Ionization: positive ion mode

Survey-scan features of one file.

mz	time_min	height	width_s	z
101.070	13.98	2.7e1	15	-
707.468	13.98	1.5e1	6	-
101.506	13.99	1.1e1	6	-
110.018	14.00	2.2e1	6	-
144.983	14.00	1.7e1	5	-
588.547	14.00	1.3e1	6	-
184.984	14.00	7.3e1	42	-
616.409	14.00	4.3e1	4	-
600.413	14.00	3.9e1	4	-
570.461	14.00	1.4e1	5	-
592.567	14.00	1.3e1	7	-
622.620	14.00	1.3e1	6	-
317.207	14.00	1.2e1	3	-
599.405	14.01	5.4e1	6	-
617.416	14.01	3.4e1	4	-
284.910	14.02	1.9e1	6	-
140.950	14.03	1.6e1	4	-
417.230	14.04	1.8e1	7	-
137.961	14.04	1.5e1	5	-
141.982	14.05	5.0e1	3	-
550.525	14.05	1.5e1	3	-
223.984	14.06	4.1e1	5	1
110.015	14.07	2.5e1	12	-
113.962	14.07	2.5e1	15	-
575.413	14.07	1.3e1	8	-
111.518	14.08	5.6e1	26	-
154.966	14.08	2.0e1	7	-
182.960	14.10	5.3e1	10	-
485.111	14.10	3.8e1	4	-
241.881	14.10	3.2e1	13	-
186.976	14.11	3.4e1	6	-
452.414	14.11	1.4e1	5	-
526.421	14.11	1.3e1	7	-
540.540	14.11	1.2e1	5	-
138.975	14.11	2.2e1	10	-
284.909	14.11	2.1e1	3	-
112.515	14.12	3.6e1	72	-
337.269	14.12	1.5e1	5	-
115.962	14.13	3.1e1	3	-
165.987	14.13	2.2e1	8	-
